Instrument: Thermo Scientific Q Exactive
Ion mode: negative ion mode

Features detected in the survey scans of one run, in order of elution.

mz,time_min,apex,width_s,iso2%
104.021,2.90,3.2e5,20,-
299.006,2.90,3.9e4,24,-
139.020,2.90,3.3e4,32,-
138.988,2.91,1.6e5,21,-
121.073,2.91,3.5e4,7,-
263.012,2.91,3.4e4,14,-
127.997,2.92,4.3e4,31,-
105.046,2.92,3.6e4,26,-
232.975,2.92,3.4e4,24,-
197.082,2.92,3.2e4,36,-
140.963,2.93,2.9e5,23,-
142.998,2.93,1.8e5,3,-
158.939,2.93,9.5e4,23,-
219.077,2.93,7.6e4,17,-
222.030,2.93,6.5e4,9,-
202.026,2.93,6.5e4,27,-
314.946,2.93,4.2e4,27,-
137.991,2.93,4.1e4,23,-
83.050,2.93,3.2e4,7,-
164.138,2.94,1.4e5,5,-
82.041,2.94,8.3e4,181,-
121.072,2.94,4.2e4,25,-
286.974,2.94,3.1e4,15,-
157.994,2.94,3.1e4,28,-
244.100,2.95,1.8e5,11,-
160.936,2.95,1.2e5,17,-
72.009,2.95,3.7e4,22,-
223.020,2.96,3.3e5,25,-
88.040,2.96,1.5e5,14,-
179.038,2.96,1.4e5,6,-
234.976,2.96,7.7e4,31,-
243.103,2.96,5.7e4,7,-
322.077,2.96,5.4e4,8,-
437.214,2.96,5.3e4,4,-
249.049,2.96,5.1e4,5,-
165.069,2.96,5.0e4,8,-
219.101,2.96,3.6e4,7,-
142.066,2.96,3.2e4,5,-
98.949,2.96,3.2e4,22,-
146.082,2.97,1.8e5,9,-
285.086,2.97,1.1e5,5,-
177.077,2.97,8.7e4,23,-
300.106,2.97,6.7e4,9,-
328.078,2.97,4.6e4,9,-
303.029,2.97,3.2e4,12,-
283.972,2.97,3.2e4,7,-
171.103,2.98,2.7e5,182,-
140.964,2.98,2.5e5,4,-
199.098,2.98,1.6e5,182,-
143.991,2.98,1.2e5,17,-
116.051,2.98,1.1e5,8,-
183.103,2.98,9.4e4,181,-
204.971,2.98,6.9e4,17,-
216.088,2.98,5.4e4,9,-
158.061,2.98,5.4e4,8,-
157.077,2.98,5.0e4,12,-
159.939,2.98,4.4e4,11,-
215.051,2.98,4.0e4,32,-
191.092,2.98,3.7e4,20,-
120.038,2.98,3.6e4,15,-
260.122,2.98,3.6e4,19,-
328.984,2.98,3.5e4,14,-
245.139,2.98,3.3e4,11,-
349.187,2.98,3.2e4,18,-
141.071,2.99,2.9e5,5,-
175.025,2.99,1.6e5,16,-
162.056,2.99,1.5e5,8,-
144.045,2.99,1.3e5,12,-
151.026,2.99,1.2e5,9,-
253.031,2.99,8.9e4,23,-
181.009,2.99,6.5e4,20,-
118.066,2.99,4.9e4,9,-
246.981,3.00,8.2e4,17,-
165.056,3.00,6.5e4,12,-
216.041,3.00,3.7e4,7,-
153.092,3.00,3.3e4,27,-
295.050,3.01,4.9e4,9,-
401.097,3.02,3.7e4,6,-
133.051,3.03,5.0e4,33,-
130.040,3.04,1.6e5,5,-
236.974,3.04,3.9e4,3,-
137.061,3.04,3.4e4,24,-
143.916,3.05,6.5e4,27,-
182.922,3.05,5.1e4,20,-
254.015,3.06,2.1e5,26,-
322.069,3.06,1.1e5,8,-
341.076,3.06,3.6e4,4,-
144.992,3.06,3.4e4,62,-
208.985,3.07,3.0e5,6,-
288.013,3.07,4.2e4,5,-
163.076,3.07,3.2e4,38,-
224.803,3.07,3.2e4,23,-
83.050,3.08,4.3e4,5,-
102.020,3.09,1.0e5,42,-
173.956,3.09,3.2e4,8,-
74.024,3.10,1.4e5,16,-
131.084,3.10,8.2e4,6,-
215.104,3.10,5.7e4,6,-
155.108,3.10,3.2e4,27,-
319.094,3.11,1.5e5,12,-
125.097,3.11,5.5e4,69,-
384.088,3.12,1.9e5,9,-
349.080,3.12,1.4e5,8,-
167.021,3.12,7.6e4,7,-
196.073,3.12,7.0e4,8,-
215.129,3.12,5.2e4,10,-
149.061,3.12,5.1e4,159,-
257.103,3.12,4.5e4,21,-
497.172,3.12,4.3e4,7,-
206.049,3.12,4.2e4,4,-
133.014,3.12,3.7e4,15,-
184.958,3.13,1.6e5,5,-
223.064,3.13,1.2e5,8,-
245.103,3.13,1.0e5,30,-
213.077,3.13,8.9e4,32,-
200.020,3.13,8.4e4,5,-
168.981,3.13,7.5e4,6,-
229.108,3.13,6.0e4,21,-
227.937,3.13,5.4e4,9,-
454.197,3.13,5.0e4,3,-
250.068,3.13,5.0e4,4,-
157.014,3.13,4.6e4,6,-
158.020,3.13,4.2e4,8,-
185.045,3.13,4.1e4,18,-
319.140,3.13,4.1e4,15,-
286.141,3.13,4.0e4,2,-
215.067,3.13,3.9e4,5,-
167.046,3.13,3.9e4,5,-
475.190,3.13,3.7e4,5,-
294.094,3.13,3.6e4,2,-
135.030,3.14,3.1e5,7,-
337.044,3.14,3.1e5,6,-
171.066,3.14,3.0e5,8,-
181.018,3.14,3.0e5,6,-
219.087,3.14,2.7e5,7,-
99.006,3.14,2.3e5,19,-
125.007,3.14,2.2e5,8,-
185.022,3.14,2.1e5,6,-
209.049,3.14,2.0e5,6,-
231.087,3.14,1.6e5,16,-
181.014,3.14,1.4e5,6,-
173.057,3.14,1.4e5,5,-
259.073,3.14,1.3e5,12,-
350.109,3.14,1.3e5,6,-
360.071,3.14,1.3e5,7,-
173.093,3.14,1.3e5,5,-
127.077,3.14,1.3e5,9,-
263.113,3.14,1.2e5,6,-
217.072,3.14,1.2e5,9,-
105.019,3.14,1.2e5,9,-
201.113,3.14,9.9e4,12,-
181.029,3.14,9.3e4,8,-
279.094,3.14,9.3e4,4,-
179.056,3.14,9.2e4,6,-
125.004,3.14,9.2e4,8,-
191.020,3.14,8.9e4,37,-
199.038,3.14,7.1e4,6,-
238.088,3.14,6.9e4,6,-
239.023,3.14,6.5e4,5,-
182.997,3.14,6.5e4,8,-
108.029,3.14,6.3e4,11,-
149.045,3.14,6.2e4,8,-
199.061,3.14,6.1e4,9,-
229.072,3.14,5.3e4,9,-
172.025,3.14,5.3e4,6,-
177.040,3.14,5.1e4,13,-
247.119,3.14,5.1e4,19,-
299.092,3.14,5.0e4,3,-
262.003,3.14,4.8e4,5,-
132.030,3.14,4.6e4,8,-
141.092,3.14,4.4e4,38,-
217.102,3.14,4.4e4,5,-
127.051,3.14,4.3e4,17,-
333.043,3.14,4.0e4,4,-
243.087,3.14,3.7e4,9,-
156.030,3.14,3.6e4,7,-
145.062,3.14,3.6e4,8,-
207.030,3.14,3.4e4,4,-
303.108,3.14,3.4e4,7,-
201.088,3.14,3.2e4,8,-
187.061,3.14,3.2e5,10,-
249.022,3.14,2.9e5,6,-
96.960,3.14,2.5e5,9,-
252.055,3.14,2.5e5,6,-
71.013,3.14,2.5e5,10,-
173.045,3.14,2.2e5,30,-
203.092,3.14,1.3e5,15,-
233.103,3.14,1.3e5,13,-
201.040,3.14,1.0e5,6,-
217.108,3.14,1.0e5,16,-
203.056,3.14,9.4e4,11,-
143.035,3.14,9.3e4,18,-
215.056,3.14,8.8e4,7,-
249.098,3.14,8.4e4,8,-
287.034,3.14,6.8e4,8,-
527.133,3.14,6.8e4,6,-
261.098,3.14,6.5e4,9,-
225.044,3.14,6.2e4,5,-
238.091,3.14,6.1e4,6,-
182.046,3.14,4.7e4,7,-
250.039,3.14,4.6e4,5,-
276.055,3.14,4.5e4,6,-
170.046,3.14,3.7e4,8,-
174.085,3.14,3.3e4,5,-
155.046,3.14,3.3e4,9,-
122.976,3.15,2.8e5,9,-
154.966,3.15,1.7e5,6,-
150.023,3.15,1.0e5,7,-
124.991,3.15,9.0e4,8,-
207.956,3.15,8.6e4,5,-
235.082,3.15,5.6e4,8,-
245.066,3.15,4.1e4,5,-
525.664,3.15,3.9e4,7,-
130.071,3.15,3.8e4,34,-
164.000,3.15,3.8e4,12,-
418.000,3.15,3.6e4,8,-
211.028,3.16,1.2e5,8,-
106.981,3.16,1.0e5,10,-
187.025,3.16,8.0e4,7,-
278.070,3.16,7.3e4,6,-
210.008,3.16,6.5e4,9,-
191.056,3.16,6.4e4,20,-
166.018,3.16,6.1e4,9,-
81.953,3.16,5.6e4,8,-
247.082,3.16,5.0e4,11,-
273.098,3.16,4.8e4,10,-
95.980,3.16,4.7e4,47,-
209.012,3.16,4.5e4,10,-
200.986,3.16,4.2e4,5,-
155.108,3.16,4.1e4,49,-
305.124,3.16,3.9e4,9,-
231.081,3.16,3.8e4,5,-
259.082,3.16,3.3e4,7,-
125.024,3.16,3.3e4,15,-
199.969,3.16,3.1e4,3,-
173.082,3.17,3.3e5,11,-
238.039,3.17,2.2e5,6,-
201.077,3.17,2.1e5,16,-
114.936,3.17,2.0e5,19,-
167.002,3.17,1.8e5,6,-
103.031,3.17,8.0e4,6,-
221.067,3.17,5.4e4,10,-
121.972,3.17,4.8e4,11,-
230.103,3.17,4.1e4,11,-
188.064,3.17,3.2e4,4,-
123.963,3.18,2.4e5,8,-
265.083,3.18,1.7e5,8,-
157.051,3.18,1.7e5,22,-
83.001,3.18,6.7e4,14,-
120.987,3.18,5.5e4,39,-
135.895,3.18,4.8e4,14,-
207.051,3.19,3.0e5,9,-
144.958,3.19,1.7e5,7,-
86.025,3.19,5.8e4,29,-
80.965,3.19,5.7e4,11,-
104.035,3.19,5.2e4,15,-
100.992,3.19,5.0e4,6,-
233.067,3.19,3.8e4,8,-
83.050,3.19,3.5e4,6,-
138.971,3.20,1.1e5,26,-
271.228,3.20,4.6e4,115,-
194.997,3.20,4.5e4,8,-
96.977,3.20,3.6e4,29,-
131.084,3.21,1.8e5,33,-
136.892,3.21,1.6e5,14,-
76.970,3.21,7.3e4,37,-
83.049,3.21,6.8e4,47,-
371.020,3.21,4.8e4,7,-
313.165,3.21,3.5e4,56,-
155.035,3.21,3.4e4,71,-
175.061,3.22,2.3e5,21,-
115.077,3.23,2.7e5,83,-
184.025,3.23,2.1e5,13,-
158.009,3.23,1.4e5,13,-
106.041,3.23,1.4e5,36,-
223.028,3.23,3.9e4,34,-
148.024,3.24,3.0e5,14,-
96.046,3.24,2.5e5,14,-
82.030,3.24,1.5e5,61,-
182.009,3.24,1.1e5,17,-
246.005,3.24,1.0e5,8,-
229.992,3.24,7.0e4,11,-
108.046,3.24,6.3e4,130,-
156.005,3.24,6.2e4,66,-
211.134,3.24,5.6e4,96,-
292.011,3.24,5.4e4,12,-
402.359,3.24,4.5e4,46,-
115.921,3.24,3.9e4,31,-
200.174,3.24,3.5e4,66,-
72.009,3.24,3.1e4,75,-
131.035,3.25,3.1e5,55,-
297.243,3.25,8.9e4,40,-
223.917,3.25,3.6e4,4,-
313.993,3.25,3.6e4,5,-
139.020,3.25,3.3e4,66,-
140.964,3.26,1.2e5,10,-
202.072,3.26,7.4e4,21,-
83.001,3.26,6.3e4,11,-
100.040,3.26,5.9e4,30,-
100.992,3.26,4.8e4,11,-
105.046,3.26,3.9e4,109,-
254.090,3.26,3.6e4,8,-
519.347,3.26,3.3e4,35,-
132.092,3.27,2.1e5,35,-
118.023,3.27,5.2e4,16,-
196.011,3.27,4.8e4,33,-
101.061,3.28,1.9e5,82,-
284.268,3.28,1.6e5,109,-
166.996,3.28,1.0e5,11,-
339.200,3.28,7.3e4,52,-
269.212,3.28,6.5e4,103,-
391.197,3.28,3.6e4,34,-
294.179,3.28,3.1e4,17,-
253.086,3.29,3.1e5,15,-
114.936,3.29,1.7e5,3,-
226.075,3.29,1.2e5,23,-
94.030,3.29,1.2e5,19,-
254.034,3.29,8.9e4,15,-
301.217,3.29,8.3e4,44,-
430.390,3.29,7.6e4,63,-
185.155,3.29,6.3e4,96,-
242.078,3.29,5.0e4,16,-
297.153,3.30,2.3e5,55,-
87.045,3.30,1.7e5,73,-
131.071,3.30,1.5e5,79,-
213.186,3.30,5.4e4,71,-
126.056,3.31,1.8e5,178,-
141.071,3.31,1.1e5,8,-
227.202,3.31,9.4e4,95,-
188.046,3.31,3.1e4,11,-
256.236,3.32,2.6e5,111,-
114.936,3.32,1.6e5,2,-
226.012,3.33,4.2e4,21,-
112.052,3.33,3.5e4,47,-
162.049,3.34,3.2e4,23,-
156.060,3.35,3.1e4,19,-
281.248,3.36,9.8e4,111,-
180.033,3.36,5.6e4,37,-
250.145,3.36,3.6e4,60,-
83.050,3.36,3.2e4,4,-
143.108,3.37,3.0e5,99,-
199.170,3.37,2.5e5,83,-
156.998,3.37,9.7e4,63,-
299.202,3.37,8.0e4,43,-
213.094,3.37,4.8e4,28,-
131.043,3.37,4.1e4,24,-
295.264,3.37,3.7e4,50,-
362.106,3.38,3.7e4,18,-
176.984,3.38,3.3e4,37,-
418.325,3.38,3.2e4,24,-
312.172,3.39,8.9e4,44,-
164.984,3.39,5.4e4,94,-
156.001,3.40,1.4e5,72,-
157.006,3.40,3.9e4,58,-
206.942,3.42,5.2e4,156,-
158.127,3.42,4.5e4,72,-
80.917,3.42,4.0e4,69,-
114.936,3.43,1.5e5,7,-
348.087,3.43,8.0e4,26,-
136.991,3.43,7.9e4,89,-
205.160,3.43,5.2e4,65,-
140.964,3.44,1.4e5,14,-
194.906,3.44,8.3e4,40,-
118.014,3.44,6.2e4,28,-
241.217,3.44,5.7e4,72,-
181.135,3.46,6.5e4,110,-
171.139,3.47,2.1e5,91,-
119.947,3.47,3.4e4,29,-
230.047,3.49,1.0e5,26,-
83.001,3.49,5.5e4,13,-
118.005,3.49,3.6e4,121,-
114.936,3.50,1.4e5,3,-
181.966,3.50,8.0e4,36,-
282.084,3.51,3.2e4,23,-
78.919,3.52,3.4e4,62,-
245.043,3.55,3.2e5,37,-
136.017,3.55,7.7e4,154,-
143.991,3.55,3.7e4,32,-
295.040,3.55,3.3e4,23,-
269.249,3.56,3.4e4,72,-
277.084,3.56,3.2e4,26,-
124.052,3.57,1.1e5,10,-
121.073,3.57,3.1e4,10,-
130.072,3.58,4.1e4,10,-
123.964,3.61,1.3e5,13,-
164.058,3.61,1.1e5,16,-
141.071,3.62,1.7e5,10,-
124.052,3.63,1.6e5,11,-
129.092,3.63,1.2e5,85,-
124.052,3.69,6.0e4,4,-
120.987,3.69,4.4e4,74,-
114.936,3.70,1.5e5,19,-
165.034,3.71,2.8e5,28,-
141.070,3.76,1.8e5,7,-
310.996,3.80,4.7e4,37,-
130.040,3.82,1.7e5,7,-
140.964,3.82,1.6e5,6,-
96.960,3.82,4.1e4,8,-
83.001,3.84,5.6e4,6,-
120.987,3.84,3.3e4,6,-
